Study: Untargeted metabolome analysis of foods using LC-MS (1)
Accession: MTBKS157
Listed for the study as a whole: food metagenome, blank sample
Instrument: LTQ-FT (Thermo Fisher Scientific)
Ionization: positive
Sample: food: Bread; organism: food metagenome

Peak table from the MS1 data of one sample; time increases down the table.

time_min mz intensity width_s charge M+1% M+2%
22.27 520.189 1.4e4 26 - - -
22.27 617.192 1.3e4 23 - - -
22.34 253.093 1.6e4 26 - - -
22.34 505.175 8.4e3 27 - - -
22.48 482.186 1.0e4 22 - - -
22.52 585.210 1.1e4 19 3 73 -
22.52 702.448 9.4e3 13 - - -
22.65 1459.476 8.6e3 19 - - -
22.70 284.098 1.5e4 56 - - -
22.84 259.092 8.9e3 25 - - -
23.03 414.044 1.9e4 25 - - -
23.03 249.096 9.4e3 21 - - -
23.03 614.736 8.4e3 66 - - -
23.07 289.089 4.2e4 24 - - -
23.07 284.133 2.3e4 24 - - -
23.07 312.165 1.1e4 21 - - -
23.07 555.188 9.7e3 12 - - -
23.28 254.102 1.0e4 22 - - -
23.33 243.097 1.2e4 112 - - -
23.33 312.130 8.0e3 102 - - -
23.42 376.101 1.9e4 18 - - -
23.52 737.268 1.6e4 18 - - -
23.52 754.295 1.4e4 18 - - -
23.56 401.638 8.7e3 13 - - -
23.67 363.125 8.3e3 24 - - -
23.74 298.114 5.4e4 22 - - -
23.81 289.089 3.4e4 23 1 14 -
23.81 284.133 2.4e4 25 - - -
23.81 312.165 1.4e4 23 - - -
23.81 555.188 1.4e4 15 - - -
23.81 249.096 1.0e4 23 - - -
24.09 1152.401 9.7e4 22 1 56 20
24.09 259.092 4.7e4 21 1 14 -
24.09 595.149 1.6e4 20 2 54 -
24.09 811.269 1.6e4 16 - - -
24.09 523.032 1.0e4 19 - - -
24.09 641.174 1.0e4 24 - - -
24.14 973.321 2.9e4 22 - - -
24.14 644.238 2.2e4 21 1 37 -
24.14 1297.432 2.0e4 17 1 61 -
24.14 1135.874 1.9e4 16 - - -
24.14 482.519 1.2e4 26 - - -
24.14 843.092 1.1e4 116 - - -
24.14 354.006 1.1e4 17 - - -
24.14 442.507 1.0e4 21 - - -
24.20 442.006 6.4e4 17 - - -
24.20 441.755 5.2e4 21 2 47 -
24.20 353.806 2.7e4 15 - - -
24.20 588.672 2.3e4 19 3 95 -
24.20 353.606 2.2e4 25 - - -
24.20 522.782 8.0e3 17 - - -
24.28 482.268 1.0e4 27 2 67 -
24.28 562.950 9.5e3 68 - - -
24.28 964.819 9.4e3 224 - - -
24.28 750.199 8.2e3 25 - - -
24.34 672.395 2.8e4 28 1 41 -
24.34 592.243 1.1e4 40 - - -
24.34 436.182 1.1e4 20 - - -
24.40 433.133 5.3e4 28 - - -
24.40 272.160 3.0e4 28 - - -
24.46 450.159 1.8e4 24 - - -
24.46 564.213 9.5e3 20 - - -
24.53 576.297 7.6e4 19 1 29 -
24.53 271.081 1.9e4 32 - - -
24.66 267.107 1.5e4 28 - - -
24.73 289.089 8.3e4 28 1 13 -
24.73 374.107 4.2e4 19 - - -
24.73 305.063 1.7e4 28 - - -
24.73 571.158 1.5e4 19 - - -
24.73 550.233 1.2e4 16 - - -
24.73 614.738 9.1e3 141 - - -
24.80 249.096 5.1e4 23 - - -
24.80 312.165 4.4e4 31 1 15 -
24.80 432.185 2.4e4 23 1 32 -
24.80 298.149 1.3e4 28 - - -
24.86 612.645 9.0e3 50 - - -
24.92 383.029 2.5e4 31 - - -
24.92 596.175 1.2e4 21 - - -
24.99 145.049 2.4e4 41 - - -
24.99 313.049 1.6e4 28 - - -
24.99 281.021 9.2e3 38 - - -
24.99 586.196 8.3e3 15 - - -
25.05 595.224 9.2e3 14 - - -
25.15 363.125 3.1e4 20 1 14 -
25.15 358.170 1.4e4 18 - - -
25.15 190.107 1.4e4 24 - - -
25.15 430.191 8.8e3 14 - - -
25.15 386.200 8.7e3 20 - - -
25.19 284.993 9.1e3 53 - - -
25.24 490.190 9.3e3 31 - - -
25.28 283.103 1.9e4 19 - - -
25.52 320.133 9.5e3 20 - - -
25.57 325.088 8.6e3 23 - - -
25.62 735.296 1.9e4 20 1 35 -
25.84 363.125 1.5e4 26 - - -
25.97 328.138 3.8e4 42 1 20 -
25.97 606.254 2.9e4 104 - - -
26.06 502.261 3.4e4 20 - - -
26.09 607.256 8.7e3 100 - - -
26.17 485.187 1.0e5 19 1 23 5
